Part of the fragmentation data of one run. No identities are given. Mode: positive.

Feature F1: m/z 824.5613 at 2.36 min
**weak [below 10%]** 487.2762, 568.3441, 562.3422
**strong [above 10% of base peak]** 824.5713, 546.3511, 465.2379

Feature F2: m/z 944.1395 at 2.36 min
**weak [below 10%]** 816.5144, 547.3511, 104.1091, 901.4726, 562.3248, 786.4999, 487.2690, 487.2922, 524.3613, 488.2978
**strong [above 10% of base peak]** 944.1351, 546.3491, 816.0204

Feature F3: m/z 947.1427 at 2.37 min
**weak [below 10%]** 487.2793, 487.2949, 808.5294, 824.5745, 562.3154, 104.1070, 524.3832, 805.5243
**strong [above 10% of base peak]** 546.3556, 947.1387, 547.3482

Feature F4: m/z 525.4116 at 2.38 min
**weak [below 10%]** 523.7040, 125.0004, 448.2909, 258.1105, 86.0979, 341.3045, 166.0632, 259.1136
**strong [above 10% of base peak]** 507.3634, 184.0732, 185.0761, 104.1077, 342.3089, 105.1113

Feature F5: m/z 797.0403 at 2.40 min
**weak [below 10%]** 525.3755, 506.3611, 184.0733
**strong [above 10% of base peak]** 546.3526, 524.3706, 797.0333, 487.2784, 547.3547

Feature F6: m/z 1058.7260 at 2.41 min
**strong [above 10% of base peak]** 1047.7324, 1058.7188, 1048.7371, 524.3691, 546.3521

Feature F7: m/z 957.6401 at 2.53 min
**weak [below 10%]** 926.4881, 816.5132, 104.1062, 897.5565, 659.2980, 897.4980, 638.3052, 524.3788
**strong [above 10% of base peak]** 617.1810, 616.1729, 675.2310, 546.3552, 547.3439, 674.2250

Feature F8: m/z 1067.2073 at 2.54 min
**strong [above 10% of base peak]** 546.3561, 524.3740, 783.9973, 1043.6237, 1043.6542, 1007.3962, 562.3297, 525.3814, 546.3786, 547.3607, 1044.6310, 1023.5176, 487.2680, 1035.6365

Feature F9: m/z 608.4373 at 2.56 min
**weak [below 10%]** 526.2814, 532.3779, 591.3644
**strong [above 10% of base peak]** 550.3871, 184.0737

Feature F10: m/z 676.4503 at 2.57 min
**strong [above 10% of base peak]** 676.4537, 616.1760, 184.0733

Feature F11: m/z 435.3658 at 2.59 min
**weak [below 10%]** 375.2307, 293.2318, 353.2621, 418.2040, 184.0865, 89.0617, 417.3251, 391.2571, 157.0863, 59.0640
**strong [above 10% of base peak]** 435.3622, 239.1475, 133.0875, 229.0037

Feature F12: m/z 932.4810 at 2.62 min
**weak [below 10%]** 581.2422
**strong [above 10% of base peak]** 637.3045, 654.3308, 932.4818

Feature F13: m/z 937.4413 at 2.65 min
**strong [above 10% of base peak]** 937.4371, 659.2872, 301.1408

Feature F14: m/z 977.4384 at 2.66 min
**strong [above 10% of base peak]** 659.2849, 977.4340, 660.2893

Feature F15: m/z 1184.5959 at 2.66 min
**weak [below 10%]** 397.1994, 637.3019
**strong [above 10% of base peak]** 531.2733, 1184.5986, 548.3009

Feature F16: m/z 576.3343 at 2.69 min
**weak [below 10%]** 263.1273, 397.1979, 411.1754, 280.1633, 307.1116, 104.1079, 133.0650, 235.1445
**strong [above 10% of base peak]** 531.2711, 576.3299, 119.0867, 184.0738, 558.3832

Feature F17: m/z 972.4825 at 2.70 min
**weak [below 10%]** 655.3321
**strong [above 10% of base peak]** 637.3034, 654.3302, 972.4771, 638.3087, 581.2406

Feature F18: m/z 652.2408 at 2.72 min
**weak [below 10%]** 635.3652, 579.2166, 637.3024
**strong [above 10% of base peak]** 635.2875, 184.0738

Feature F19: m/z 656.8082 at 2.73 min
**weak [below 10%]** 582.2473, 638.3056, 527.1851, 525.1825, 616.1798, 526.1832
**strong [above 10% of base peak]** 639.3119, 637.3028, 640.3102, 583.2497, 656.8057, 581.2408, 654.3344, 584.2516

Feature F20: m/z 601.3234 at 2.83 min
**weak [below 10%]** 584.2814, 119.0840, 592.9278, 532.2670, 519.3241, 495.1802, 584.4070, 69.0468, 532.2848, 513.2394, 416.2541
**strong [above 10% of base peak]** 601.3226, 71.0623, 533.2793

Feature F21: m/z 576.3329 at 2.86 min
**weak [below 10%]** 397.2028, 559.3039, 517.2615, 133.0655, 263.1320, 280.1661, 184.0716, 279.1551, 574.5213, 104.1087, 378.1011
**strong [above 10% of base peak]** 576.3342, 531.2721, 119.0853

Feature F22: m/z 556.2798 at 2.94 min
**weak [below 10%]** 483.1896, 231.0772, 175.0154
**strong [above 10% of base peak]** 539.2561, 159.0792, 556.2803

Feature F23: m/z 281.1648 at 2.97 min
**weak [below 10%]** 206.0898, 205.0850, 122.0339, 121.0271, 123.0340
**strong [above 10% of base peak]** 151.0284, 150.0267, 149.0231, 281.1654, 207.0919

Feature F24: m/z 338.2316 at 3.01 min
**weak [below 10%]** 321.2630, 149.0240, 255.1451, 256.9661, 280.0950, 257.9845, 321.2072
**strong [above 10% of base peak]** 59.0624, 60.0653, 60.0843

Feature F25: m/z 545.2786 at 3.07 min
**strong [above 10% of base peak]** 435.1689, 545.2757, 229.0019, 183.0414, 379.1079

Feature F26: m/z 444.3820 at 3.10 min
**weak [below 10%]** 185.1156, 121.1040, 427.2756, 315.2481, 367.2651, 203.1280, 427.3777, 185.1261, 324.2317, 301.1571, 71.0853, 281.2869
**strong [above 10% of base peak]** 444.3793, 59.0638

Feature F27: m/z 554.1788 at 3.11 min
**weak [below 10%]** 185.0749, 207.0306, 519.1404, 341.0222, 445.1203, 552.4867
**strong [above 10% of base peak]** 371.0982, 355.0690, 554.1830, 184.0717, 223.0614, 420.1833, 281.0511, 266.9980

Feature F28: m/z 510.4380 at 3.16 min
**weak [below 10%]** 390.2762, 293.2761, 492.3454, 302.1504, 406.2673, 493.4372
**strong [above 10% of base peak]** 510.4332, 493.4023, 433.3311, 184.0719, 459.3474, 283.1766, 475.3360, 104.1076

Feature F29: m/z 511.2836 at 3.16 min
**weak [below 10%]** 449.2238, 494.3962, 293.2069, 494.2472, 476.2522, 59.0627, 476.2367, 185.0784, 493.3455
**strong [above 10% of base peak]** 511.2812, 142.9384, 476.2216, 494.2290, 325.2253

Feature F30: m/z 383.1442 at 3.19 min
**weak [below 10%]** 341.2360, 324.2279, 383.1483
**strong [above 10% of base peak]** 323.2261, 301.1410

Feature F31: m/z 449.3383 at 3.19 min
**weak [below 10%]** 104.9920, 315.2248, 307.2462
**strong [above 10% of base peak]** 367.2812, 449.3353, 389.2609, 59.0633

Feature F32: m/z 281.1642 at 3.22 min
**weak [below 10%]** 206.0925, 121.0299, 205.0911, 122.0308
**strong [above 10% of base peak]** 151.0281, 150.0269, 149.0222, 281.1654, 207.0923

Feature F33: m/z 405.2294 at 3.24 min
**weak [below 10%]** 341.2378, 345.2223
**strong [above 10% of base peak]** 323.2255, 405.2293, 364.2496

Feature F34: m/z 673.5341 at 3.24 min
**weak [below 10%]** 389.2631
**strong [above 10% of base peak]** 329.2432, 673.5368, 367.2823

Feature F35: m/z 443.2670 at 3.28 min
**weak [below 10%]** 341.2385
**strong [above 10% of base peak]** 443.2614, 323.2256, 309.2072, 383.2470

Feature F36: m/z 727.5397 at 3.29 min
**weak [below 10%]** 309.2104, 383.2544, 607.4975, 323.2243, 668.4023
**strong [above 10% of base peak]** 667.5190, 443.2664, 727.5344

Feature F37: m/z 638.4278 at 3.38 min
**weak [below 10%]** 354.1917, 353.1903, 526.2239, 621.3132, 581.2838, 165.0305, 525.2204, 594.1619, 578.2008, 184.0740, 241.0638
**strong [above 10% of base peak]** 638.4289, 582.2794, 59.0630

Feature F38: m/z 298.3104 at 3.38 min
**weak [below 10%]** 149.0230, 256.2629, 281.1619, 256.9629, 207.0910, 243.0679, 186.9946, 130.9342, 206.0846, 88.0797, 121.0294
**strong [above 10% of base peak]** 298.3106, 151.0280, 150.0264

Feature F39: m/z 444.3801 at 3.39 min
**weak [below 10%]** 310.2136, 384.2538, 74.0965, 323.2301, 427.2972, 185.1203, 301.1302, 409.3222, 323.2052, 384.9312
**strong [above 10% of base peak]** 444.3785, 59.0629, 324.2291, 427.3791

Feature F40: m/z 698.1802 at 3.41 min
**weak [below 10%]** 521.1367, 681.2741, 637.3249, 521.1582
**strong [above 10% of base peak]** 638.1585, 698.1769, 638.3128, 594.1685, 656.1749

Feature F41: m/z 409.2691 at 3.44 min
**weak [below 10%]** 349.2444, 279.1577, 262.1519, 71.0861, 113.1322
**strong [above 10% of base peak]** 149.0235, 392.2873, 150.0264, 409.2708, 167.0331, 280.1628, 168.0376

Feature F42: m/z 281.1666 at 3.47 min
**weak [below 10%]** 206.0897, 205.0844, 122.0318
**strong [above 10% of base peak]** 151.0283, 150.0265, 149.0235, 281.1641, 207.0919

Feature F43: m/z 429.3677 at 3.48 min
**strong [above 10% of base peak]** 429.3702, 59.0624

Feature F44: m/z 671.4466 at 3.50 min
**strong [above 10% of base peak]** 393.2978, 671.4468, 301.1385

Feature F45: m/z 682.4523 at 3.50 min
**weak [below 10%]** 429.1774, 411.1715, 119.0841, 622.1857, 608.2668, 622.3124, 609.2592, 133.0649, 307.1113
**strong [above 10% of base peak]** 682.4514, 531.2677, 665.3332, 665.3557, 59.0621

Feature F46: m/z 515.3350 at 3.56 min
**weak [below 10%]** 414.2798, 513.6851, 413.2604, 125.1068, 455.2841, 231.1014, 455.3110, 301.1419, 480.3548, 336.3383, 414.2556
**strong [above 10% of base peak]** 515.3342, 471.3405, 453.3320

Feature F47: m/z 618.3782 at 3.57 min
**weak [below 10%]** 558.1541, 500.1503, 531.2648, 411.3094, 616.2196, 397.2110, 559.1400, 498.1522, 572.1808
**strong [above 10% of base peak]** 618.3777, 88.1135, 559.1762

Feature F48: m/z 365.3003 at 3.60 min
**weak [below 10%]** 320.2823, 109.0996, 149.0209, 320.3016, 88.1168, 324.2274, 330.2528, 320.9093, 279.1636, 279.0964, 242.9726, 204.9414, 193.1917
**strong [above 10% of base peak]** 365.3015

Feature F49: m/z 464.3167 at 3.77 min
**weak [below 10%]** 181.0254
**strong [above 10% of base peak]** 447.2872, 74.0980, 464.3151, 423.3219

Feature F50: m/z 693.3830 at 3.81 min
**weak [below 10%]** 302.1453, 301.1423, 303.1469, 59.0625, 633.1777
**strong [above 10% of base peak]** 693.3819, 414.2681, 415.2722, 413.2674

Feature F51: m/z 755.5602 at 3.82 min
**weak [below 10%]** 337.2525, 355.2617, 126.0219
**strong [above 10% of base peak]** 480.2778, 498.2886, 755.5599, 738.5331, 462.2665

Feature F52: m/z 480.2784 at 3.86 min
**weak [below 10%]** 167.0716, 462.2835, 355.2635, 231.1392, 90.0915, 337.2578, 462.4002
**strong [above 10% of base peak]** 88.1125, 89.1167, 463.3775, 445.3717, 167.9945, 427.3515, 462.2559

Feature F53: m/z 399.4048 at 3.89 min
**weak [below 10%]** 203.0664, 382.3466, 299.1563, 341.3454, 175.0139, 296.2985, 292.9940, 269.1919
**strong [above 10% of base peak]** 399.4089, 59.0627, 317.1140, 338.9713, 381.3221, 88.1137

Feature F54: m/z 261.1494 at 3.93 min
**strong [above 10% of base peak]** 98.9766, 202.1175, 226.1851, 141.0016, 59.0670, 243.1240, 226.1034, 99.0498, 201.0670, 159.9994, 158.9958, 151.0691, 99.9783, 98.9845

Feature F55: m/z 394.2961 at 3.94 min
**weak [below 10%]** 281.1649, 169.0378, 116.1434, 59.0623, 170.0423, 167.0377, 195.1210, 114.1400, 122.0350
**strong [above 10% of base peak]** 394.2964, 151.0280, 150.0257, 149.0247, 152.0313

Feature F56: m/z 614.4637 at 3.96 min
**weak [below 10%]** 555.1696, 335.1198, 336.1311, 415.2258, 579.5054, 579.3822, 133.0626, 555.1965, 301.1368, 415.2531, 555.3355, 458.9841
**strong [above 10% of base peak]** 614.4618, 177.0922

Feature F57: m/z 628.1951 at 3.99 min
**weak [below 10%]** 297.0825, 593.1552, 611.3085, 611.1621, 241.0743
**strong [above 10% of base peak]** 371.0993, 628.1968, 355.0697, 445.1197, 223.0645, 429.0879, 281.0515, 341.0184, 266.9985

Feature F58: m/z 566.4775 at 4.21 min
**weak [below 10%]** 479.3702, 531.4564, 419.3537, 461.3651
**strong [above 10% of base peak]** 566.4767, 88.1129, 369.3517

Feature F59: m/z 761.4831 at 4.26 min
**weak [below 10%]** 184.0721, 550.5357, 744.5693, 688.3907, 744.4365, 614.1816, 371.2444, 701.4249, 744.4645, 483.3565, 598.2864
**strong [above 10% of base peak]** 761.4836, 219.1751, 701.3920

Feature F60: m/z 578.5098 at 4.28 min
**weak [below 10%]** 414.2737, 265.9755, 460.3046, 419.3530, 193.9837, 404.2555
**strong [above 10% of base peak]** 561.4833, 301.1404, 578.5160, 543.4774

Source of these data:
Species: Mus musculus
Strain: C57BL/6
Material: plasma
Treatment: high-fat diet
Time: 16 weeks of age
Dataset: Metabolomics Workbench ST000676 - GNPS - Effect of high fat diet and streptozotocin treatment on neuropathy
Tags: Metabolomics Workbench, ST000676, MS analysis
